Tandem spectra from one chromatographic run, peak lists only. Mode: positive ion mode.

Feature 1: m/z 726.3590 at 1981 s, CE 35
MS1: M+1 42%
295.106	18
361.143	6
371.879	10
389.187	9
418.254	22
470.896	6
501.391	12
551.583	7
596.406	23
597.542	14
609.347	100
613.423	45
627.614	57
628.728	18
637.116	9
652.047	9
666.726	16
680.465	13
685.329	14
696.283	13
707.346	79
708.479	26

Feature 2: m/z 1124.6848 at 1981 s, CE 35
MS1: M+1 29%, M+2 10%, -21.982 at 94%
863.640	2
864.534	2
881.651	1
898.422	2
899.500	2
948.630	1
949.675	1
994.594	7
995.716	7
1037.656	3
1038.640	3
1061.651	1
1062.690	1
1065.674	95
1066.657	100
1067.660	1
1095.651	4
1096.722	4
1105.675	21
1106.663	25

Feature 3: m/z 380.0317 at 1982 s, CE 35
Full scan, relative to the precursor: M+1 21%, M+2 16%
311.946	100

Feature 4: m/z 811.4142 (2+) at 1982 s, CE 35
666.127	11
666.956	2
680.108	45
681.050	9
722.645	11
727.768	5
736.672	100
737.527	14
788.159	20
789.095	3
793.228	6
794.619	3
802.094	5
994.482	3
995.522	3
1065.463	6
1066.572	6
1164.523	15
1165.543	10
1166.611	3
1221.530	4
1222.669	5

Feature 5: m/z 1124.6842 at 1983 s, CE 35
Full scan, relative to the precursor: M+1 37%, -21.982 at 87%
863.503	3
864.500	2
898.604	1
899.653	1
948.610	1
949.738	1
994.574	8
995.655	6
1037.626	3
1038.594	3
1061.699	2
1062.593	1
1065.668	100
1066.643	79
1095.623	3
1096.744	3
1105.659	22
1106.640	20

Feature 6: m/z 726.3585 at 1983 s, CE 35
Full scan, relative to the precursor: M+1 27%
214.974	14
361.146	8
370.925	9
399.285	10
411.464	12
545.828	10
546.546	12
554.978	12
560.565	8
596.377	14
607.076	15
609.342	26
613.469	100
618.943	15
623.079	17
627.261	50
628.085	19
644.257	19
673.547	11
707.622	42
708.496	8
709.716	9

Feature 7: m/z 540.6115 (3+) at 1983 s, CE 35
184.268	9
228.191	14
235.037	15
286.442	23
347.270	13
375.062	6
388.360	27
404.529	15
425.363	8
449.353	38
468.739	17
482.825	6
496.089	8
513.483	11
522.345	100
555.574	17
670.040	23
879.424	14
970.302	17

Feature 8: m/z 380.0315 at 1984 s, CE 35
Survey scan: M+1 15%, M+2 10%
311.975	100

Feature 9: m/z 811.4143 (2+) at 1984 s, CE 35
308.277	3
666.177	15
680.194	51
681.053	9
722.539	8
723.238	12
727.641	4
728.446	3
736.635	100
737.486	22
788.393	18
793.188	7
793.903	5
801.887	4
995.527	3
1065.505	5
1066.477	6
1164.571	12
1165.602	16
1166.630	4
1221.529	6
1222.594	6

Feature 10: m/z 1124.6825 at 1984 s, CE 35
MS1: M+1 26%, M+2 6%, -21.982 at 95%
863.533	1
864.625	2
898.508	1
899.582	1
949.529	1
994.567	5
995.656	7
1037.711	3
1038.722	4
1062.774	1
1065.611	79
1066.620	100
1095.699	2
1096.693	4
1105.636	17
1106.631	27

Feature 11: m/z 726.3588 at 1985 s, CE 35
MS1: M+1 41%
333.333	43
335.253	41
347.382	19
445.232	24
474.395	27
487.158	30
536.174	17
550.050	20
553.622	35
577.377	20
591.356	25
609.308	45
610.798	19
613.429	84
614.407	43
627.448	100
628.352	31
680.326	15
685.487	25
698.085	15
707.445	27
708.479	61

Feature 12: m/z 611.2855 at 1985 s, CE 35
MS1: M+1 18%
195.108	15
196.179	7
236.240	6
337.334	3
365.237	7
366.220	12
367.241	3
368.197	7
369.297	10
370.287	4
397.236	41
398.264	100
399.317	26
436.194	6
437.186	15
438.269	4
448.214	43
449.233	97
450.229	28
578.246	31
579.283	14
593.279	6

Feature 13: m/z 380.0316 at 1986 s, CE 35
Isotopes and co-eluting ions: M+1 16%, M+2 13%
311.960	100

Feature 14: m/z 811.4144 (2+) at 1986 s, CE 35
665.816	5
666.584	7
680.110	47
680.978	7
722.748	11
727.690	3
728.503	3
736.601	100
737.481	20
788.161	21
788.957	3
793.574	9
801.774	5
994.542	3
995.549	3
1065.476	6
1066.562	4
1164.581	16
1165.613	10
1166.600	3
1221.567	7
1222.616	3

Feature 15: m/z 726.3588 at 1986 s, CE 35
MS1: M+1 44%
231.140	10
295.297	9
323.282	9
333.013	15
452.253	6
474.258	6
514.456	6
545.353	22
595.947	7
608.370	30
609.419	49
613.315	100
614.617	17
616.120	12
626.733	11
627.412	92
644.558	7
664.414	10
694.296	10
706.715	10
707.875	65
708.698	9

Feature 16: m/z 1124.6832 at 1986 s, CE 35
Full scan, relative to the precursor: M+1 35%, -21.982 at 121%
863.414	2
864.577	2
881.467	1
898.519	2
899.513	1
994.532	6
995.678	7
1037.887	3
1038.728	3
1062.722	2
1065.684	76
1066.649	100
1067.633	2
1095.585	3
1096.739	4
1105.615	18
1106.610	25

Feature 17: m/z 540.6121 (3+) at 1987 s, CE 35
200.954	11
209.222	52
273.237	21
286.393	24
368.240	27
379.022	11
387.269	24
405.237	20
407.822	22
409.610	5
435.530	46
441.814	8
456.470	16
457.599	32
465.468	29
472.110	28
486.013	16
512.178	17
513.176	100
522.093	47
523.295	43
657.390	5

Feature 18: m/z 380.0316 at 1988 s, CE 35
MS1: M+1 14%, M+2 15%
311.971	100

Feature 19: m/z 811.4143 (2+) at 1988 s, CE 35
439.259	3
666.165	12
679.487	3
680.176	48
681.065	10
722.364	4
723.101	9
728.040	5
736.659	100
737.475	26
788.192	19
788.924	5
793.615	13
801.785	3
994.477	3
995.503	3
1065.443	6
1066.506	5
1164.542	13
1165.561	15
1166.586	3
1222.568	7

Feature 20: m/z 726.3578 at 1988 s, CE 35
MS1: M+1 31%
269.142	9
329.102	9
461.372	9
464.904	8
473.303	10
504.475	11
546.384	14
564.204	17
595.431	8
597.717	18
608.912	58
611.396	21
613.423	100
627.537	49
635.685	12
639.406	11
653.376	9
680.986	9
694.357	8
697.283	10
706.732	12
707.690	62

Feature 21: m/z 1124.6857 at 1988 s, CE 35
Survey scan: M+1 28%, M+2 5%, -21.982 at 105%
863.516	3
864.511	2
898.641	2
899.631	1
949.632	1
994.581	6
995.655	8
1037.589	3
1038.637	4
1062.743	1
1065.623	82
1066.612	100
1095.635	3
1096.694	3
1105.698	19
1106.641	25

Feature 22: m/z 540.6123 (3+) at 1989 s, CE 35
268.171	22
284.106	5
318.125	6
331.016	12
340.984	9
363.513	7
372.993	7
378.103	5
379.599	22
412.187	5
428.399	9
471.174	7
488.662	21
491.322	56
497.594	15
498.472	22
505.387	27
508.977	7
522.230	100
523.348	14
526.554	6
735.533	6

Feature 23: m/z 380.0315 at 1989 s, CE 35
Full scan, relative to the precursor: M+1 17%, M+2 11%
311.909	100

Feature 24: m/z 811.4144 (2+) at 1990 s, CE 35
666.252	16
680.210	59
681.023	11
722.762	13
723.532	4
728.207	5
736.662	100
737.471	27
787.815	4
788.570	19
793.370	8
794.222	5
801.803	5
994.484	3
995.531	3
1065.556	5
1066.507	8
1164.563	11
1165.602	16
1166.638	5
1221.616	5
1222.634	7

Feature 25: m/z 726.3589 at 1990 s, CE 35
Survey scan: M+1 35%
259.227	8
278.283	7
332.937	9
333.913	6
371.273	6
455.184	8
507.323	7
514.335	7
530.913	7
563.487	19
564.357	11
571.990	17
575.871	10
596.299	33
608.393	17
609.128	6
613.394	100
614.762	11
627.394	77
628.411	24
686.542	9
707.324	31

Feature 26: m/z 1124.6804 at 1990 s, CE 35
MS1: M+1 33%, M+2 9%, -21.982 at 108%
863.551	2
864.475	2
898.546	2
899.596	2
948.678	1
994.603	5
995.622	7
1037.825	2
1038.682	3
1061.659	1
1062.746	1
1065.685	84
1066.672	100
1095.681	3
1096.688	4
1105.648	19
1106.646	25

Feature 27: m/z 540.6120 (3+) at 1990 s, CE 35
227.239	100
241.042	12
257.349	21
314.250	15
321.938	19
327.006	32
340.358	27
353.267	35
427.464	15
437.527	40
440.997	26
455.308	82
471.820	42
499.077	37
510.363	92
522.390	20
523.078	41
525.026	26

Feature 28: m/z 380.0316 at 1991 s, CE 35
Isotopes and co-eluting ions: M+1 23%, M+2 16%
311.916	100

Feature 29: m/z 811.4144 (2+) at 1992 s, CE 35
308.260	2
666.064	12
667.108	3
680.124	47
681.104	7
722.633	13
727.753	4
736.631	100
737.530	14
788.162	22
789.031	4
793.201	7
794.113	4
802.021	4
994.468	4
995.523	2
1065.538	8
1066.507	4
1164.556	16
1165.558	11
1221.539	6
1222.671	5

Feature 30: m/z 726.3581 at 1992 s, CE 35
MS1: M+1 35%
217.204	12
295.179	16
315.355	9
332.960	23
349.207	29
418.178	36
460.002	19
535.474	19
546.288	9
564.147	44
596.497	13
608.426	25
609.252	42
610.674	15
613.434	93
624.320	15
627.500	100
628.449	26
662.025	8
689.372	16
707.703	40
708.585	13

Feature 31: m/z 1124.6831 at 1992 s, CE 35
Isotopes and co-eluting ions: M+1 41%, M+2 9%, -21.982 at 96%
863.513	2
864.484	2
881.329	1
882.523	1
898.548	1
899.673	2
949.707	2
994.589	7
995.695	8
1037.660	3
1038.763	3
1061.733	1
1062.764	1
1065.660	100
1066.631	92
1067.541	1
1095.684	3
1096.676	3
1105.774	25
1106.683	22

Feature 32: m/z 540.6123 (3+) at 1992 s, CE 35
200.826	8
202.144	22
289.181	17
327.216	7
328.340	9
377.278	39
379.146	10
395.200	13
430.266	9
439.267	11
440.414	16
447.968	7
468.471	13
489.117	34
497.581	30
510.234	19
522.246	66
522.965	37
527.427	37
531.822	8
679.233	15
736.532	100

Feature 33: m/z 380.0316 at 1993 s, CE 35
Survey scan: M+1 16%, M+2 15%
311.929	100

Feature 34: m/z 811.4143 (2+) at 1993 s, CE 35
665.824	6
666.489	11
680.085	50
680.972	9
722.377	5
723.200	10
727.831	5
736.629	100
737.489	22
787.918	8
788.597	13
793.130	7
794.064	5
801.834	5
994.481	4
1065.476	7
1066.505	5
1164.592	15
1165.599	14
1166.699	3
1221.528	6
1222.567	7

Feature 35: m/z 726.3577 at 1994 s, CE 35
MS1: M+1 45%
312.158	9
315.264	10
473.901	6
564.379	23
566.526	7
578.339	8
588.552	7
591.448	17
605.623	11
608.701	17
609.454	76
613.509	65
614.189	9
627.369	93
628.561	27
653.400	16
656.643	6
688.313	19
689.103	7
707.408	100
708.443	13
709.816	7

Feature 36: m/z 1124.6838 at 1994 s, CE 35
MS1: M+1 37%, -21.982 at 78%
863.626	2
864.420	2
881.363	1
898.719	1
899.560	1
949.695	1
994.693	6
995.622	6
1037.719	2
1038.613	4
1061.670	1
1062.695	2
1065.651	70
1066.658	100
1095.609	3
1096.661	4
1105.626	18
1106.646	25

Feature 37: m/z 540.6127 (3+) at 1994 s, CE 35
183.319	2
292.262	2
315.442	5
327.165	11
356.395	2
386.212	2
392.426	7
400.910	3
417.333	4
421.296	4
443.310	4
482.856	10
485.701	5
494.982	10
504.156	5
508.359	12
522.365	27
523.326	6
642.005	5
680.592	2
736.562	100
1065.419	4

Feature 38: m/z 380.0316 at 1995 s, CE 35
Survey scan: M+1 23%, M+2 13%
311.964	100

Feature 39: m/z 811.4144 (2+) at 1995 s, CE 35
308.256	3
666.124	12
679.832	26
680.502	33
681.468	3
722.705	11
723.534	3
728.014	4
736.562	100
737.403	16
788.102	19
789.008	4
793.440	10
801.727	6
994.415	3
1065.483	7
1066.527	5
1164.536	17
1165.473	10
1166.550	3
1221.570	7
1222.600	5

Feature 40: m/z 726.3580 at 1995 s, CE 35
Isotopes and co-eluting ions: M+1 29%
423.123	5
487.159	6
494.341	6
546.262	8
551.478	6
564.182	19
596.603	24
599.732	6
608.281	29
609.308	19
613.382	100
614.242	18
618.383	6
627.471	77
628.415	8
663.477	6
667.001	7
682.475	9
685.358	12
690.545	5
707.323	47
708.325	16

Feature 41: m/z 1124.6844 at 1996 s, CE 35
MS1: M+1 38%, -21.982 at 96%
863.700	3
864.661	2
898.714	1
899.537	1
948.565	1
993.957	1
994.659	7
995.618	6
1037.667	3
1038.680	5
1061.714	1
1062.635	1
1065.680	100
1066.637	96
1095.529	4
1096.735	3
1105.656	22
1106.616	24

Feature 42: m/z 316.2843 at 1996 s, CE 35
95.067	2
123.096	1
133.054	2
137.154	2
233.180	2
239.263	2
245.268	4
250.304	3
251.115	2
262.330	6
263.266	4
280.255	72
298.277	100

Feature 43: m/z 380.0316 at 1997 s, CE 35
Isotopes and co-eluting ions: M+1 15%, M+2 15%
311.936	100

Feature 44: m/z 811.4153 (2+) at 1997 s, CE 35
666.054	12
680.056	45
680.937	9
722.344	6
722.947	8
727.611	4
728.411	3
736.587	100
737.450	16
788.170	18
788.925	5
793.171	8
794.035	4
801.677	5
994.438	3
1065.438	7
1066.502	5
1164.596	16
1165.619	10
1166.579	3
1221.573	7
1222.570	5

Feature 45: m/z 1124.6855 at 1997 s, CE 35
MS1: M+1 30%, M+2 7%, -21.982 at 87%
863.540	2
864.519	2
898.628	2
899.602	1
948.738	1
994.568	7
995.693	5
1037.689	3
1038.727	3
1061.636	1
1062.758	1
1065.692	100
1066.643	78
1095.639	4
1096.661	3
1105.669	22
1106.664	20

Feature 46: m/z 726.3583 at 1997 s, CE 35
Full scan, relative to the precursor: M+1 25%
240.937	5
273.165	8
333.323	6
371.372	13
399.138	9
518.479	17
558.239	7
562.365	5
587.556	8
607.532	6
609.242	40
611.134	7
613.450	100
614.305	6
627.296	41
628.364	29
655.337	20
671.644	11
679.467	5
707.088	17
708.065	27
708.980	6

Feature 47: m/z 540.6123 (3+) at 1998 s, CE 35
226.984	16
314.312	7
322.217	33
374.313	42
399.651	15
411.203	26
439.083	3
446.997	23
461.762	25
468.781	26
476.202	15
494.137	12
506.035	14
513.523	12
517.028	38
522.319	36
523.090	100

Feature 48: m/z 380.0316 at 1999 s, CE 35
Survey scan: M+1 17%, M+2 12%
311.948	100

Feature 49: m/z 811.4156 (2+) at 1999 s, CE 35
666.142	11
680.150	45
680.983	10
722.666	14
727.724	3
728.546	3
736.637	100
737.406	16
738.028	3
787.930	10
788.804	11
793.213	7
794.083	5
801.696	5
994.480	5
1065.454	7
1066.501	6
1164.539	13
1165.555	12
1166.576	5
1221.605	5
1222.576	7

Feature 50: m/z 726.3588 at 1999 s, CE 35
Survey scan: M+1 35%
394.384	6
429.289	10
438.134	7
444.909	10
468.224	11
517.532	9
562.926	18
588.497	12
609.522	8
613.466	62
614.664	18
627.378	100
628.125	7
630.732	11
632.270	7
633.982	9
645.395	7
680.445	11
685.557	8
694.755	14
707.306	59
708.327	17

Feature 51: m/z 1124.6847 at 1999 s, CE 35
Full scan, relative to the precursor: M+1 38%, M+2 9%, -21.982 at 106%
863.530	2
864.472	2
898.614	2
899.648	1
949.761	1
994.632	6
995.597	7
1037.618	3
1038.596	4
1061.636	2
1062.745	1
1065.696	81
1066.661	100
1067.573	1
1095.709	4
1096.690	3
1105.690	19
1106.692	25

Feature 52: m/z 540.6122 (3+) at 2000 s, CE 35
255.347	16
277.219	8
311.644	30
343.236	9
376.785	6
407.512	5
408.376	11
410.571	30
421.159	18
427.320	15
432.928	47
439.947	8
446.283	5
448.298	43
450.200	7
491.129	42
499.039	10
510.106	12
512.068	10
522.766	53
532.676	41
736.359	100

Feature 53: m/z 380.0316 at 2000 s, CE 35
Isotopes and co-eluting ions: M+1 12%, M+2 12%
311.008	4
311.924	100

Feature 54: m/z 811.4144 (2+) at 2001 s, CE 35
665.787	7
666.684	6
679.799	20
680.463	33
722.363	6
723.201	7
727.665	5
736.619	100
737.472	18
787.811	8
788.566	13
793.120	7
793.940	6
801.768	6
994.461	3
1065.514	8
1066.527	4
1164.499	14
1165.603	11
1166.633	3
1221.603	5
1222.635	4

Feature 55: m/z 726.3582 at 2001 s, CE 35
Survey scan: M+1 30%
220.920	13
255.036	16
333.320	13
371.246	12
425.264	14
481.217	11
502.996	11
511.049	10
514.488	13
563.631	15
564.454	10
596.441	11
609.068	64
613.393	100
614.480	15
627.388	55
628.477	23
645.229	14
694.241	18
707.432	38
708.604	27
710.571	10

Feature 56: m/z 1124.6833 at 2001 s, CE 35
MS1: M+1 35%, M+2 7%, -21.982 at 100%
863.508	3
864.500	2
898.572	2
899.680	1
949.700	1
994.604	7
995.665	6
1037.725	4
1038.704	4
1061.668	1
1065.686	100
1066.664	90
1095.686	4
1096.739	3
1105.642	26
1106.687	22

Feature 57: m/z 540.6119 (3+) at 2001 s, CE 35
210.388	1
255.268	2
327.286	2
355.244	1
405.187	4
407.337	1
443.327	3
453.508	2
489.008	2
491.461	13
492.713	1
498.458	2
509.888	3
526.026	12
626.287	2
680.253	5
690.980	2
736.821	100
742.211	2
746.689	1
1222.576	2
1331.663	1

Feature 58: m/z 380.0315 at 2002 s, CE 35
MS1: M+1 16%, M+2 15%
312.038	100

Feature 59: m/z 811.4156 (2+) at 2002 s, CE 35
308.311	3
666.127	11
679.816	20
680.439	28
722.634	13
723.566	4
727.798	5
736.675	100
737.537	17
788.180	19
789.122	7
793.470	8
801.455	3
802.118	4
994.638	3
1065.507	6
1066.486	5
1164.604	13
1165.568	9
1166.611	2
1221.745	7
1222.632	5

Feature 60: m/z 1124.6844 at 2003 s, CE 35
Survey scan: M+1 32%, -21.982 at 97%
863.448	2
864.506	2
898.536	2
899.526	2
948.633	1
994.586	8
995.704	5
1037.654	3
1038.707	3
1061.685	2
1062.817	2
1065.705	100
1066.642	87
1095.640	4
1096.660	3
1105.681	23
1106.669	23

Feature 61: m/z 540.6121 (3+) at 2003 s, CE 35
255.091	58
256.545	21
288.292	70
322.226	24
359.585	13
363.314	25
435.376	47
436.596	80
442.441	41
467.617	47
482.508	40
483.531	48
484.250	70
512.163	77
517.846	76
522.272	100
579.307	13
679.862	35

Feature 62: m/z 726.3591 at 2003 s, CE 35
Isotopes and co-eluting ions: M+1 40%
333.173	24
372.179	9
382.927	6
404.320	7
417.338	7
431.315	9
443.514	7
486.519	8
487.183	7
502.427	14
563.617	8
564.454	17
569.202	8
596.383	14
608.709	43
609.442	29
613.489	100
627.436	61
628.372	31
681.244	9
685.397	11
707.795	28

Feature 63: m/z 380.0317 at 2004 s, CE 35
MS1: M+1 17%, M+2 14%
311.938	100

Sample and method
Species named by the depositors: Brassica oleracea var. capitata
Mass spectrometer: LTQ-FT (Thermo Fisher Scientific)
Sample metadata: cultivar: Kanroku; tissue: leaf; organism: Brassica oleracea var. capitata
Dataset: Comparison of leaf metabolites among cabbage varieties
